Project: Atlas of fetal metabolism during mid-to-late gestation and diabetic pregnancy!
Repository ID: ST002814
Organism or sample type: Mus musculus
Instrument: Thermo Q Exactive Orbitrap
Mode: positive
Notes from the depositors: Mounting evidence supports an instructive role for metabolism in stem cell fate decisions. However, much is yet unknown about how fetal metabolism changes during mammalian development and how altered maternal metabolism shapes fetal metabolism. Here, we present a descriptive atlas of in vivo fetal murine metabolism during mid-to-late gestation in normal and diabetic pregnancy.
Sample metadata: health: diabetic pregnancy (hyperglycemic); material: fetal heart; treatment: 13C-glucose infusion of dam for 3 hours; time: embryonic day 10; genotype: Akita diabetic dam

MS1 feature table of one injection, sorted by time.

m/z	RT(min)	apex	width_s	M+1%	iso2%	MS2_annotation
211.1334	1.82	3.6e5	19	-	-
278.1608	1.82	3.6e5	17	-	-
207.1024	1.82	3.5e5	17	-	-
241.1917	1.87	1.9e7	11	13	-
172.1337	1.87	1.0e7	17	10	-	C9H18NO2+
135.1020	1.87	8.8e6	8	-	-
229.1917	1.87	7.3e6	14	13	-
301.2856	1.87	2.8e6	14	17	-
170.1545	1.87	2.4e6	11	-	-
193.1441	1.87	1.8e6	11	-	-
343.2963	1.87	1.5e6	11	-	-
188.1653	1.87	1.4e6	11	-	-
344.2286	1.87	1.2e6	11	-	-
210.1705	1.87	1.1e6	11	-	-
221.1654	1.87	8.6e5	11	-	-
450.1768	1.87	8.6e5	17	-	-
224.1651	1.87	7.1e5	11	-	-
244.1919	1.87	6.4e5	11	-	-
433.1507	1.87	4.4e5	22	-	-
441.3336	1.87	4.2e5	11	-	-
292.2126	1.87	3.9e5	19	-	-
207.1387	1.87	3.8e5	14	-	-
232.1549	1.87	3.7e5	17	-	-
183.1023	1.87	3.3e5	17	-	-
202.2170	1.87	3.3e5	11	-	-
190.1445	1.91	3.7e6	11	-	-
221.1705	1.91	3.6e6	26	25	-
215.1760	1.91	2.5e6	8	-	-
152.1286	1.91	1.8e6	11	-	-
158.1181	1.91	1.6e6	26	-	-
285.2907	1.91	9.3e5	23	-	-
239.1761	1.91	4.5e5	11	-	-
230.1757	1.91	4.2e5	25	-	-
111.1175	1.91	4.0e5	17	-	-
197.1177	1.91	3.7e5	17	-	-
179.0641	1.91	3.3e5	14	-	-
192.1600	1.96	6.8e8	11	10	-	Triisopropanolamine, C9H21NO3 [M+H]+
201.1603	1.96	2.4e8	8	11	-
184.1339	1.96	1.7e7	8	-	-	C10H18NO2+
302.1968	1.96	1.5e7	11	-	-
256.1315	1.96	6.5e6	11	-	-
174.1495	1.96	6.4e6	11	-	-
239.1495	1.96	3.9e6	8	-	-
156.1388	1.96	2.9e6	11	-	-
88.0758	1.96	2.4e6	8	-	-
301.1288	1.96	2.1e6	20	-	-
687.4514	1.96	1.6e6	8	-	-
193.1574	1.96	1.5e6	8	-	-
285.1339	1.96	1.2e6	8	-	-
449.1462	1.96	1.1e6	14	-	-
142.1232	1.96	8.0e5	26	-	-
218.1394	1.96	7.2e5	8	-	-
139.1121	1.96	6.8e5	25	-	-
216.1602	1.96	5.9e5	25	-	-
228.1602	1.96	5.3e5	22	-	-
281.1027	1.96	5.0e5	36	-	-
318.1920	1.96	4.5e5	27	-	-
198.1496	1.96	4.5e5	19	-	-
274.1656	1.96	4.4e5	22	-	-
226.1444	1.96	4.3e5	14	-	-
121.1017	1.96	4.0e5	17	-	-
204.1236	1.96	4.0e5	56	-	-	C9H18NO4+
200.1459	2.01	2.8e7	23	14	3
187.1448	2.01	3.8e6	23	-	-
247.1672	2.01	9.2e5	11	-	-
260.1862	2.01	6.2e5	35	-	-
114.0920	2.05	1.8e6	23	7	-
171.1133	2.05	1.3e6	329	-	-	C8H15N2O2+
146.1180	2.10	7.1e5	24	-	-	C7H16NO2+
192.1987	2.10	4.6e5	20	-	-
325.3219	2.10	3.3e5	24	-	-
192.0917	2.10	3.1e5	27	-	-
198.0532	2.15	1.5e7	21	5	1
181.0267	2.15	9.6e6	21	5	-
151.0970	2.15	7.0e6	27	7	-
168.1236	2.15	4.2e6	30	6	23
192.1335	2.15	6.8e5	26	-	-
462.2993	2.15	6.0e5	12	28	-
327.3376	2.15	3.7e5	24	-	-
353.2670	2.15	3.2e5	33	-	-
173.1291	2.20	6.9e5	27	-	-
156.1024	2.20	3.9e5	58	-	-
208.1550	2.25	1.8e6	45	-	-	C9H22NO4+
188.1288	2.25	1.1e6	64	-	-
222.0532	2.25	6.3e5	33	-	-
272.2954	2.25	4.0e5	39	-	-
298.0975	2.30	5.9e5	39	17	-
218.1758	2.30	4.0e5	53	-	-
120.0562	2.35	1.3e6	18	7	-
240.1448	2.40	5.9e5	45	11	-
223.1182	2.45	8.3e5	48	9	-
246.1707	2.45	3.9e5	56	-	-
202.1807	2.50	5.9e6	37	12	-	4-Hydroxy-1-(2-hydroxyethyl)-2,2,6,6-tetramethylpiperidine, C11H23NO2 [M+H]+
244.2642	2.50	1.6e6	52	17	-
123.0559	2.55	3.1e6	28	6	-	C6H6N2O [M+H]+
130.0868	2.55	5.1e5	37	-	-	C6H12NO2+
153.0664	2.66	6.1e5	31	8	-
232.1551	2.97	2.0e6	57	13	6	C11H22NO4+
134.0817	3.13	4.5e5	32	5	-	C5H12NO3+
150.1130	3.29	7.2e5	42	7	-
268.1047	3.45	4.3e6	42	14	4	C10H13N5O4 [M+H]+
220.1186	3.56	9.2e6	51	10	1	pantothenic acid, C9H17NO5 [M+H]+
200.0925	3.56	1.3e6	55	11	-	C9H14NO4+
134.0276	3.56	8.5e5	36	4	-
242.1006	3.56	7.1e5	52	10	-
136.0623	3.67	7.1e6	32	7	-
258.1707	3.78	1.1e6	19	14	-	C13H24NO4+
218.1394	3.78	7.9e5	51	19	-
210.1344	3.78	4.2e5	38	8	17
114.0669	3.83	3.0e6	35	4	-
132.0661	3.89	4.5e5	51	7	3	C5H10NO3+
158.1181	3.99	7.6e5	41	8	-	C8H16NO2+
166.0868	4.09	1.4e7	28	-	-	C9H12NO2+
167.0915	4.09	4.3e6	28	4	1
184.1186	4.09	1.9e6	31	6	-	C6H18NO5+
120.0814	4.09	1.7e6	28	8	-	C8H10N+
88.0765	4.09	5.8e5	9	-	-
332.1711	4.09	4.5e5	25	14	-
241.1553	4.09	3.8e5	155	15	-
137.0813	4.15	4.8e6	28	6	-	C5H13O4+
154.1079	4.15	1.6e6	28	6	-
189.0740	4.15	1.5e6	38	6	1
119.0709	4.15	3.9e5	28	-	-
88.0765	4.30	4.7e6	16	4	-
137.0463	4.36	2.0e6	38	9	-
104.0714	4.36	9.0e5	150	-	-	C4H10NO2+
362.0868	4.41	1.7e6	41	14	4
298.1867	4.41	3.9e5	22	14	-
144.1024	4.46	2.3e6	32	8	-	C7H14NO2+
268.1410	4.52	4.8e5	32	16	-
121.0726	4.57	1.9e6	9	6	-
209.0926	4.57	1.2e6	32	10	-	Kynurenine, C10H12N2O3 [M+H]+
204.1137	4.57	3.6e5	35	11	-
204.0927	4.62	3.7e5	13	-	-
162.0766	4.62	3.2e5	79	15	7
204.1236	4.67	5.1e7	38	11	7	C9H18NO4+
86.0973	4.67	6.3e5	28	7	-
132.1024	4.73	1.8e7	41	7	-	C6H14NO2+
118.1005	4.73	4.8e5	9	-	-
204.1158	4.73	3.6e5	28	-	-
118.0819	4.73	3.5e5	13	-	-
118.0709	4.73	3.3e5	32	5	-
204.1336	4.73	3.1e5	35	-	-
118.0834	4.78	4.8e5	29	-	-
118.1009	4.78	3.1e5	44	-	-
134.1179	4.83	1.6e6	9	-	-
112.0513	4.83	7.5e5	32	5	-
118.0825	4.83	5.0e5	35	-	-
118.0913	4.83	4.8e5	35	11	71
118.0528	4.83	4.4e5	12	6	-
118.0869	4.88	7.3e7	32	0	-
119.0901	4.88	4.1e6	32	2	1
248.1499	4.93	7.6e6	35	12	2	CAR 4:0;O, C11H21NO5 [M+H]+
150.0588	4.99	1.3e7	29	0	4	Methionine, C5H11NO2S [M+H]+
133.0323	4.99	9.9e5	26	7	4
151.0621	5.04	8.3e5	29	6	5
138.0553	5.04	4.0e5	10	-	-
118.1204	5.04	3.7e5	22	-	-
134.1180	5.15	7.7e6	29	6	-	Diisopropanolamine, C6H15NO2 [M+H]+
205.0978	5.15	3.0e6	26	11	-	C11H13N2O2+
188.0712	5.15	1.1e6	26	-	-
148.0609	5.20	5.7e5	32	7	8
350.1042	5.31	1.5e6	16	11	5
138.0554	5.31	9.0e5	25	8	-
114.0557	5.31	4.6e5	28	6	-
405.1433	5.36	9.6e5	19	16	2
332.1476	5.36	6.0e5	19	13	-
132.0661	5.36	5.0e5	28	6	-
139.0507	5.36	3.9e5	31	6	-
201.0529	5.42	2.2e7	28	5	1
401.0983	5.42	4.2e6	19	11	3	C10H27O12P2+
423.0803	5.42	2.4e6	25	11	3
304.1163	5.42	1.8e6	25	10	-
223.0348	5.42	1.8e6	35	6	1
218.0794	5.42	1.2e6	28	5	-
244.0935	5.42	7.2e5	28	13	3
434.1231	5.42	6.3e5	35	14	5
444.1390	5.42	3.5e5	22	19	7
371.1587	5.42	3.2e5	25	14	-
104.0714	5.47	1.2e6	57	-	-	C4H10NO2+
148.0973	5.47	6.6e5	28	7	-
166.1080	5.47	4.1e5	22	8	-
279.0303	5.47	3.7e5	28	-	-
318.1320	5.57	9.0e6	19	11	2
330.1320	5.57	9.7e5	19	13	2
194.0852	5.57	3.3e5	242	-	-
130.0868	5.62	2.0e6	22	8	-	C6H12NO2+
72.0817	5.62	4.9e5	19	5	-
329.1747	5.62	3.8e5	19	12	-
152.0571	5.67	7.0e5	28	9	-
316.1163	5.72	3.0e6	15	11	-
378.1338	5.72	1.2e6	31	18	3
116.0712	5.78	6.6e7	9	0	-
327.1591	5.88	2.1e6	32	13	5
116.0577	5.88	1.5e6	25	6	-
116.1042	5.88	1.1e6	9	7	-
116.0372	5.88	6.9e5	12	7	-
116.0831	5.88	6.8e5	16	15	-
117.0683	5.88	5.0e5	29	-	-
160.0973	5.88	3.7e5	28	10	-
